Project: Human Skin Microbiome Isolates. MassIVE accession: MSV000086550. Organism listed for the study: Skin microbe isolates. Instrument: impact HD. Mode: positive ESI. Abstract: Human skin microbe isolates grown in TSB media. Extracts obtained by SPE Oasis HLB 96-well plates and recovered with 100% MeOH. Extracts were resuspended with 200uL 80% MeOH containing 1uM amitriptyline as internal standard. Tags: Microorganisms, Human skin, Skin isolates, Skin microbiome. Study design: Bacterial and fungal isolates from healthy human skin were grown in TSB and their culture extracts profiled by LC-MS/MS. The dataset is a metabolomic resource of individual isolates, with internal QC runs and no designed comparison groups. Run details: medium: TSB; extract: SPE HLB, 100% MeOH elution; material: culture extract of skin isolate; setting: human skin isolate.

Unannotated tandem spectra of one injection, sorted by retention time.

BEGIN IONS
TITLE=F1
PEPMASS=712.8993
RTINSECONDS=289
86.0631 66
129.0749 64
159.0666 17
171.0549 16
176.0149 47
189.0660 22
199.1613 16
201.1034 60
203.0654 15
219.0596 23
226.1011 17
227.1555 15
229.1028 25
231.0628 100
232.0643 24
247.0585 62
258.0920 33
275.1936 15
284.1455 17
286.1274 41
300.1404 17
302.1038 29
385.2019 16
399.1270 28
417.1362 32
422.2723 18
433.1329 23
530.2211 15
END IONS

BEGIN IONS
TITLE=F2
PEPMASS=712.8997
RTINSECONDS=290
86.0636 37
129.0752 45
143.0556 18
159.0679 14
171.0536 13
176.0156 40
187.1237 19
189.0670 17
199.1599 16
201.1042 54
203.0663 13
219.0601 15
229.1018 22
231.0623 100
232.0638 12
247.0587 37
258.0928 25
274.1066 16
276.1533 13
284.1469 20
286.1289 41
300.1430 20
302.1038 48
318.1008 20
385.2001 15
399.1289 20
417.1369 44
433.1319 22
END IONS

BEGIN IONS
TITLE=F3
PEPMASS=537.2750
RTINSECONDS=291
70.0291 7
84.0464 5
86.0615 4
120.0517 3
129.0752 9
130.9772 3
136.0499 7
146.9569 3
148.9865 4
169.1101 10
197.1045 4
226.1355 5
240.1148 3
263.1222 14
264.1282 6
389.1820 4
405.1568 5
423.1657 8
443.1724 26
444.1735 9
461.1835 100
462.1841 20
463.1842 7
479.1915 24
480.1959 9
481.1947 3
483.2419 5
534.3781 5
END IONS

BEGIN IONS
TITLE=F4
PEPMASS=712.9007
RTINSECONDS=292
86.0628 56
129.0754 52
176.0145 39
187.1223 24
189.0630 11
199.1614 20
201.1042 59
203.0667 17
219.0606 15
228.1511 12
229.1004 24
231.0627 100
243.1301 14
247.0588 35
258.0934 19
274.1068 15
284.1446 20
286.1275 25
300.1455 23
302.1047 43
342.1891 16
385.2006 16
399.1256 25
417.1358 48
432.7610 11
433.1349 21
530.2250 19
664.4150 13
END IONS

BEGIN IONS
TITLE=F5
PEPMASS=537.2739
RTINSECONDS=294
70.0286 12
84.0474 16
116.0427 8
120.0521 23
129.0742 28
130.9751 9
136.0493 8
155.0560 7
166.0645 8
169.1120 22
171.0530 7
197.1106 20
217.1141 10
226.1375 20
240.1164 16
263.1231 39
264.1251 10
371.1645 11
387.1463 9
389.1809 7
423.1667 10
443.1763 19
461.1818 100
462.1867 21
463.1890 9
479.1951 22
480.2027 9
535.3044 8
END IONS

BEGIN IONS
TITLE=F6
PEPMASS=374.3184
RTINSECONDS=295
70.0293 2
84.0460 2
85.0672 2
112.9603 4
120.0509 2
121.0736 2
130.9749 10
131.9809 2
148.9881 6
166.9992 3
195.0645 2
223.0302 8
255.2158 100
256.2202 24
257.2202 4
315.1425 2
343.1655 3
358.1880 2
374.3194 5
END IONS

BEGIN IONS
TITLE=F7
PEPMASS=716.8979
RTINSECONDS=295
86.0268 12
86.0632 100
129.0741 42
143.0562 15
159.0686 23
176.0149 90
187.1229 13
189.0663 30
201.1037 77
219.0629 26
226.1010 20
229.1006 29
231.0625 76
243.1280 12
247.0585 94
258.0929 26
272.1481 13
284.1483 24
286.1260 40
300.1428 21
302.1042 20
318.1031 20
342.1938 18
415.1200 15
417.1380 25
422.2728 14
433.1332 29
546.2197 12
END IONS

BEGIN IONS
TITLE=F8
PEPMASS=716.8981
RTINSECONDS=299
84.0477 24
86.0635 79
129.0753 55
148.0169 14
173.1050 17
176.0157 81
187.0473 17
187.1219 27
199.1601 24
201.1036 100
219.0622 28
226.0992 26
229.1004 49
231.0622 49
243.1262 20
247.0574 85
258.0926 31
275.1971 15
284.1465 26
286.1247 42
290.1027 15
300.1454 26
302.1075 32
318.0986 16
415.1223 17
417.1366 31
433.1311 32
664.4091 14
END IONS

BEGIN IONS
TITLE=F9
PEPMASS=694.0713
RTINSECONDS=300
84.0470 11
86.0626 19
88.0079 9
120.0521 100
129.0752 27
130.0573 7
155.0599 8
160.0177 8
171.0561 9
204.1168 20
229.1017 15
235.0927 8
242.1708 9
275.0569 12
305.1710 9
342.1920 26
394.1381 7
422.1325 25
423.1321 5
452.2426 12
455.2838 9
523.4663 22
524.4694 11
535.2162 10
545.8492 6
622.3596 10
623.3676 6
694.0718 9
END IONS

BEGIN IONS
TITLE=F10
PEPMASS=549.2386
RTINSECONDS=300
70.0299 5
86.0631 6
95.0546 4
110.0410 6
130.9735 10
148.9880 7
155.0574 5
171.0520 5
183.1264 10
211.1263 10
229.1376 13
244.1094 4
401.1607 8
419.1725 14
420.1747 4
421.1754 4
437.1812 18
438.1927 5
457.1835 27
458.1979 10
475.1985 100
476.2035 39
477.1912 9
493.2113 22
493.9913 4
494.2090 11
547.2125 8
547.3551 18
END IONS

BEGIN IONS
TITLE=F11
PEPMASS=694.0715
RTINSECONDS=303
84.0473 10
86.0642 17
88.0067 10
104.0226 10
115.0562 11
120.0524 100
121.0568 12
129.0728 20
204.1155 14
229.0989 10
257.0422 14
270.1668 10
275.0552 28
283.2488 56
305.1717 17
342.1929 27
394.1365 15
422.1327 25
452.2431 12
476.2279 18
494.2494 11
523.4702 27
524.4728 12
535.2257 13
600.2159 21
618.2260 16
622.3544 14
692.2734 24
END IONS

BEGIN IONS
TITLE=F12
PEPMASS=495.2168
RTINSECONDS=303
84.0102 2
104.0761 6
105.0029 57
106.0057 6
126.9937 2
129.0766 4
133.0727 2
138.9985 2
154.9928 4
181.1121 2
184.0514 27
195.0616 3
196.0712 2
211.0590 19
211.1223 2
212.0637 3
373.1772 4
374.1843 3
375.1797 2
437.1796 2
439.1511 16
440.1568 6
441.1516 2
475.1985 4
478.2142 4
479.2191 2
493.2925 3
495.2166 100
END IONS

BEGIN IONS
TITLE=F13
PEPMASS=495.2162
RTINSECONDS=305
70.0286 1
84.0483 1
105.0031 63
106.0070 5
120.0555 2
129.0744 2
130.9742 2
153.0114 1
154.9915 3
177.0687 2
184.0542 3
195.0614 2
197.1073 1
211.0597 13
212.0643 2
318.1167 2
373.1766 4
374.1817 4
383.0884 2
419.1748 1
422.1492 3
439.1499 16
440.1537 6
475.1983 2
476.2011 1
478.2142 6
479.2154 4
495.2156 100
END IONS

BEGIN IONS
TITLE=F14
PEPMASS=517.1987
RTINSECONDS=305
86.0272 2
127.0601 2
129.0734 4
130.9758 4
143.0559 2
183.1244 2
184.0521 17
246.9640 3
263.1099 2
372.1411 2
515.2956 2
515.3670 6
517.1971 100
END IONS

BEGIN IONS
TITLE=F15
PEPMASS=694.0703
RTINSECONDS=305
86.0634 14
120.0527 100
129.0743 28
130.0590 10
204.1169 12
229.1022 15
233.1475 20
257.0435 10
263.1247 10
275.0531 21
283.2505 57
284.2554 11
305.1727 12
342.1916 33
394.1336 24
422.1325 36
452.2413 17
476.2257 18
523.4637 30
524.4733 14
535.2200 14
545.8489 10
600.2202 17
602.3909 11
618.2327 19
622.3655 16
692.2689 15
694.0682 12
END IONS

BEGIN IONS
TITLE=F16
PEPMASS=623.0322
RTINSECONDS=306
125.9636 4
269.9220 6
287.9345 6
289.9302 8
290.9150 4
291.9256 5
309.9401 4
311.9353 4
329.9478 5
331.9434 14
333.9385 4
351.9493 9
352.9337 4
353.9458 5
373.9554 5
391.9673 4
393.9630 25
395.9590 5
413.9704 16
415.9659 16
455.9825 21
457.9765 7
475.9887 24
477.9850 40
540.0038 100
541.0051 8
558.0145 31
623.0312 77
END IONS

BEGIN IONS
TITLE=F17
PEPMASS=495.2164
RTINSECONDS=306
70.0293 2
84.0477 3
105.0032 74
106.0070 7
120.0521 1
129.0733 2
136.0500 2
148.9851 2
154.9921 5
155.0585 1
166.9981 1
184.0553 2
195.0641 4
196.0671 2
211.0593 18
212.0619 3
267.1203 2
373.1772 6
374.1819 2
383.0868 2
422.1517 2
439.1524 20
440.1528 8
475.2010 4
478.2126 7
479.2177 3
493.2816 2
495.2162 100
END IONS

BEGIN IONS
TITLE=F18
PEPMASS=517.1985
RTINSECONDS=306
86.0639 9
110.0437 8
120.0508 5
124.9709 5
130.9753 6
148.9866 12
171.0564 7
183.1276 5
184.0523 18
246.9610 7
283.0718 5
515.3729 9
517.1991 100
END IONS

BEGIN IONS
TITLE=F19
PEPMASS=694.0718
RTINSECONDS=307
86.0630 11
120.0525 100
121.0592 10
129.0764 33
160.0189 10
201.1088 9
204.1130 18
229.1015 17
233.1491 11
257.0452 11
261.1463 17
275.0542 22
283.2495 32
284.2493 9
305.1704 24
342.1899 26
343.1907 8
394.1359 11
395.1381 8
422.1325 35
423.1331 11
495.2222 10
523.4684 35
524.4689 10
535.2225 9
600.2137 13
618.2288 11
622.3596 23
END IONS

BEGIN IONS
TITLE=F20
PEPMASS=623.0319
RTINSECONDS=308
125.9636 5
269.9219 5
274.9178 4
287.9338 5
289.9297 8
290.9137 4
291.9258 5
311.9362 4
329.9481 4
331.9430 13
333.9379 5
351.9500 10
353.9451 6
373.9546 5
393.9623 24
395.9589 4
411.9736 4
413.9690 18
415.9656 14
455.9821 20
457.9778 8
475.9889 23
477.9847 39
540.0037 100
541.0057 8
558.0144 32
559.0170 4
623.0310 82
END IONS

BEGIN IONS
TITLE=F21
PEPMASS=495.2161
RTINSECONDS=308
84.0470 7
86.0287 2
105.0028 70
106.0066 8
129.0749 3
149.0664 2
154.9876 3
155.0587 3
171.0511 3
195.0592 2
211.0596 25
212.0641 4
327.2808 4
345.1802 2
373.1760 6
374.1789 4
375.1747 2
383.0828 4
419.1729 2
423.1567 2
439.1497 20
440.1552 4
475.1961 3
478.2172 3
479.2154 4
493.2125 3
493.3029 5
495.2155 100
END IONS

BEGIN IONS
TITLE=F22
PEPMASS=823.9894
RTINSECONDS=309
86.0636 21
120.0524 83
129.0747 20
189.1035 15
229.1017 10
233.1448 12
242.1675 13
257.1818 15
275.0598 12
288.1797 11
341.1697 20
342.1927 14
346.0974 10
394.1366 24
422.1302 100
423.1318 37
523.4673 30
524.4699 14
535.2189 54
536.2189 16
556.3695 13
556.8804 11
598.3826 10
648.3120 14
657.4742 10
711.4788 13
770.5505 16
823.9861 71
END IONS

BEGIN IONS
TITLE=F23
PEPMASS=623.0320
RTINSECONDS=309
125.9636 4
269.9230 5
287.9336 5
289.9297 9
290.9148 5
291.9255 4
309.9402 4
311.9358 4
329.9471 4
331.9426 14
333.9387 4
351.9499 9
353.9463 7
373.9566 4
391.9667 4
393.9630 26
395.9596 5
413.9703 15
415.9660 14
455.9832 21
457.9770 7
475.9900 22
477.9851 40
478.9817 4
540.0035 100
541.0060 9
558.0146 32
623.0319 80
END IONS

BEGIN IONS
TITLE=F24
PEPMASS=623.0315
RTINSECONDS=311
269.9227 5
287.9345 4
289.9302 9
290.9140 5
291.9262 4
309.9402 4
329.9478 5
331.9435 14
333.9384 5
351.9500 10
353.9465 5
373.9561 5
393.9624 23
413.9695 15
415.9654 14
455.9832 22
457.9790 6
475.9890 24
477.9852 41
540.0039 100
541.0065 9
558.0144 33
623.0319 82
END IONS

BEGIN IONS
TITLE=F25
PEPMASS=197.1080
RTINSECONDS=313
70.0297 42
72.0453 28
80.0139 6
98.0291 72
100.0446 9
123.0637 9
124.0839 50
141.1122 28
152.0789 6
153.0423 18
154.0488 100
155.0478 6
169.1118 27
195.0927 7
197.1089 13
END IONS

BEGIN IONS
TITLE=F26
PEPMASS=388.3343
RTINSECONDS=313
70.0292 3
71.0499 2
84.0461 1
88.0429 8
114.0623 10
115.0100 1
115.0654 2
129.0749 1
130.9737 2
132.0752 66
133.0772 6
148.9871 2
150.0880 5
255.2168 2
283.2491 100
284.2525 18
285.2550 2
388.3333 9
END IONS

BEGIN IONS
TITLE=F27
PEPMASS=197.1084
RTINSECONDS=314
70.0293 59
71.0321 8
72.0451 27
98.0284 60
100.0444 13
124.0843 67
125.0426 5
126.0117 5
126.0518 5
136.0735 5
137.0780 6
141.1122 11
148.9869 8
149.0806 8
152.0811 5
153.0423 23
154.0492 100
155.0515 6
169.1132 22
195.0926 7
197.1070 36
END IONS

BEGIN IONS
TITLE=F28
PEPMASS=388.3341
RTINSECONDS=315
70.0287 3
88.0425 6
95.0531 2
114.0601 6
115.0608 2
129.0741 2
130.9730 4
132.0746 68
133.0773 8
136.0536 2
148.9868 4
150.0867 7
220.1549 2
283.2495 100
284.2523 20
388.3311 12
END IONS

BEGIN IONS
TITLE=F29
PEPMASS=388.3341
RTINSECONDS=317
70.0311 2
84.0463 3
88.0428 4
109.0702 2
110.0401 3
114.0621 9
130.9752 2
132.0746 63
133.0796 5
150.0892 4
156.0569 2
207.0110 3
223.0469 6
224.0447 2
225.0249 12
281.0298 2
283.2495 100
284.2533 16
285.2534 3
299.0442 4
388.3347 8
END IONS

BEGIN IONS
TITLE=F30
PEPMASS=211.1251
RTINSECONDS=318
70.0293 56
72.0089 15
86.0623 23
98.0288 72
99.0353 6
110.0294 8
114.0623 41
127.0605 10
138.1010 59
139.1059 11
140.1158 6
153.0400 25
154.0488 100
155.0540 11
155.1348 11
165.1207 7
166.0995 8
167.1327 6
168.1138 6
183.1282 42
194.0946 10
209.1079 6
211.1246 75
END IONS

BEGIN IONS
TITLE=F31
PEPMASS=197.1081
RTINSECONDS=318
70.0292 32
72.0451 13
98.0290 48
100.0442 15
110.0306 5
111.9990 9
112.0859 4
124.0847 41
126.0141 6
137.0429 6
138.0267 5
141.1127 13
142.1168 4
148.9860 4
153.0396 11
154.0490 100
155.0552 6
169.1099 24
180.0780 4
195.0907 7
197.1096 33
END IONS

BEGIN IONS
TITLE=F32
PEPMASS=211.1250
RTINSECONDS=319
70.0294 67
72.0098 6
82.0323 6
86.0636 32
98.0283 82
110.0330 10
114.0623 40
122.0535 6
126.0497 7
127.0577 8
138.1014 81
139.1064 10
153.0424 15
154.0493 100
155.0527 6
155.1290 9
166.0988 7
183.1270 27
185.0473 6
194.0968 6
211.1242 85
END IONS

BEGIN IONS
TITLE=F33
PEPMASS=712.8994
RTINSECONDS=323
86.0637 34
129.0735 21
159.0671 10
176.0163 19
187.1219 14
199.1617 18
201.1033 58
202.1051 9
203.0658 12
229.0995 28
231.0625 100
232.0653 16
247.0564 23
258.0931 15
274.1096 11
284.1466 18
286.1284 19
300.1456 20
302.1045 31
318.0964 8
342.1927 11
385.2024 12
399.1245 25
417.1377 39
418.1377 14
433.1322 10
530.2219 20
664.4183 11
END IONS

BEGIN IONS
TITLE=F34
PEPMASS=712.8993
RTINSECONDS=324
86.0626 33
129.0744 28
173.1074 10
176.0145 21
187.1224 16
199.1615 13
201.1030 43
202.1078 10
203.0639 15
229.1001 33
231.0618 100
232.0653 16
247.0590 29
258.0915 21
274.1095 11
284.1471 28
286.1252 19
300.1437 16
302.1029 51
302.1561 10
318.1004 19
342.1904 13
399.1220 15
413.2284 10
417.1372 43
433.1307 14
502.2267 11
530.2280 17
END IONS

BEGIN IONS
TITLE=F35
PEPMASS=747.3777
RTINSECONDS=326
129.0764 2
195.0664 2
201.1024 3
211.0591 2
307.0637 2
308.0710 2
353.1410 2
360.1783 2
371.1525 2
491.2827 2
517.2664 2
518.2816 3
536.2774 2
537.3004 5
568.2917 4
583.2501 2
691.3120 2
692.3147 2
730.3735 3
747.3787 100
END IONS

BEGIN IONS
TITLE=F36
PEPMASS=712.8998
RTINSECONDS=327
86.0632 42
129.0744 25
159.0671 13
161.0680 9
176.0147 22
187.1222 12
189.0668 14
199.1593 16
201.1031 42
202.1083 9
203.0670 10
219.0607 11
228.1539 11
229.1019 26
231.0623 100
243.1306 10
247.0610 23
258.0923 27
274.1081 12
284.1469 17
286.1252 24
300.1429 13
302.1045 38
399.1248 17
417.1335 47
418.1393 10
502.2274 9
530.2275 16
END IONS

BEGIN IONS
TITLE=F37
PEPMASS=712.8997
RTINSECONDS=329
86.0635 30
129.0754 16
143.0566 8
176.0155 23
187.0483 8
187.1249 16
189.0650 9
194.9811 11
199.1604 13
201.1028 48
203.0654 9
226.1002 9
229.0991 19
231.0620 100
232.0674 9
243.1305 9
247.0600 25
258.0923 16
284.1451 23
286.1283 20
300.1450 17
302.1050 35
399.1257 17
417.1387 60
418.1379 15
530.2271 12
531.2299 8
537.4904 9
END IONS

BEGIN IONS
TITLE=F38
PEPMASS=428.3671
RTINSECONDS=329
83.0149 2
83.0510 3
97.0704 3
123.0881 2
129.0744 2
309.2665 100
310.2686 25
311.2760 6
324.3158 2
373.2210 2
428.3658 8
END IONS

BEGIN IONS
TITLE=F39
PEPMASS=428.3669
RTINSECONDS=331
81.0330 2
83.0565 3
84.0476 5
95.0525 4
99.0109 3
120.0513 3
121.0736 3
148.9904 2
309.2661 100
310.2704 31
311.2775 6
327.2791 3
373.2181 4
428.3693 7
END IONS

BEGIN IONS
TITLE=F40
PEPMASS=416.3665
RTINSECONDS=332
283.2488 35
284.2526 10
297.2662 100
298.2693 29
299.2675 2
416.3647 6
END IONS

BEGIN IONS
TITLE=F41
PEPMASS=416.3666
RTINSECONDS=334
119.0569 1
283.2498 70
284.2525 17
285.2547 2
297.2654 100
298.2703 26
299.2724 3
416.3670 9
END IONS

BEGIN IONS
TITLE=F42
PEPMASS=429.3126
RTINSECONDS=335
81.0347 2
83.0524 3
86.0260 2
169.1118 2
309.2670 18
310.2679 4
311.2803 5
312.2856 2
429.3125 100
END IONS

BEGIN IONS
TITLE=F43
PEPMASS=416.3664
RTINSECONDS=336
83.0522 2
109.0707 2
111.0867 2
136.9059 2
283.2494 61
284.2521 19
297.2660 100
298.2703 27
299.2757 4
416.3636 9
END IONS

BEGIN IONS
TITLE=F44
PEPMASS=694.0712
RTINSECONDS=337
86.0635 20
88.0059 20
120.0523 100
121.0569 10
129.0753 33
199.1585 9
227.1599 9
229.1036 19
233.1484 10
235.0918 15
257.1817 13
275.0559 20
305.1697 19
311.2852 12
342.1967 18
394.1335 22
395.1393 11
422.1315 32
423.1326 12
452.2463 11
455.2858 10
523.4709 87
524.4716 31
535.2195 16
602.3838 9
622.3552 17
623.2986 19
694.0728 14
END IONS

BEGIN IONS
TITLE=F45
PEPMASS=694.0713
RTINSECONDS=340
86.0614 11
120.0527 77
129.0742 12
199.1590 11
204.1123 15
229.1004 9
233.1485 10
257.0394 8
275.0543 16
299.2466 15
305.1678 21
311.2814 14
342.1932 20
363.1574 12
394.1352 29
398.2352 8
422.1307 33
423.1334 14
497.2769 17
523.4705 94
524.4734 45
535.2183 15
605.2975 11
622.3537 15
623.3011 100
624.2997 32
625.3047 8
694.0726 15
END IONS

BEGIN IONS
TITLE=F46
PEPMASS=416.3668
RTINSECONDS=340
70.0295 2
84.0480 1
88.0428 5
97.0688 1
114.0622 9
132.0750 79
133.0778 8
150.0868 7
251.0310 7
283.2495 4
284.2542 1
297.2679 1
307.0963 3
311.2824 100
312.2856 24
313.2888 2
416.3672 19
END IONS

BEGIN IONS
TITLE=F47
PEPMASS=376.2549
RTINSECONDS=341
86.0272 17
91.0222 4
98.0305 1
104.0323 1
105.0402 1
115.0249 2
117.0408 26
118.0447 4
119.0568 62
120.0598 10
129.0433 4
130.0491 2
131.0586 15
132.0634 2
133.0753 1
138.0671 2
143.0616 3
145.0758 100
146.0789 16
157.0765 5
159.0927 48
160.0966 6
171.0929 3
185.1113 9
195.0611 2
230.1327 1
249.1468 2
376.2559 4
END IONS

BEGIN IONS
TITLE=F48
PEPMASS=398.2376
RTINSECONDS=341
149.1081 2
283.2455 4
311.2810 3
396.1602 5
396.2220 3
398.2366 100
END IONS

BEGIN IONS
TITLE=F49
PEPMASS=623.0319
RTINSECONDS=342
125.9637 4
245.9213 4
269.9211 5
287.9345 5
289.9304 7
290.9154 5
291.9251 5
329.9462 4
331.9435 12
333.9378 4
351.9496 9
353.9463 5
373.9556 4
391.9668 4
393.9630 23
395.9613 4
413.9698 14
415.9655 15
455.9821 21
457.9781 7
475.9891 21
477.9852 36
540.0028 100
541.0048 10
558.0151 31
619.4412 4
620.4409 4
623.0311 69
END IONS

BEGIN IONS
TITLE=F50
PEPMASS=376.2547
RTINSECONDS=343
86.0262 20
91.0224 4
98.0303 2
115.0250 3
116.0311 2
117.0410 30
118.0449 2
119.0569 95
120.0595 11
129.0431 2
130.0499 4
130.9740 2
131.0583 17
132.0603 2
138.0630 2
143.0577 3
145.0760 100
146.0800 19
157.0771 5
159.0928 60
160.0957 10
171.0935 4
185.1123 7
204.1557 2
230.1330 2
249.1479 3
270.1704 4
376.2568 8
END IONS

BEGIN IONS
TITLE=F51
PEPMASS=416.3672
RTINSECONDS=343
70.0304 3
88.0417 4
95.0534 2
109.0711 2
114.0616 12
115.0646 1
121.0720 1
130.9749 1
132.0749 87
133.0777 10
134.0815 2
137.1043 1
150.0872 8
251.0320 5
283.2466 4
297.2650 6
307.0952 2
311.2375 1
311.2825 100
312.2842 26
313.2915 5
339.2733 2
416.3647 20
END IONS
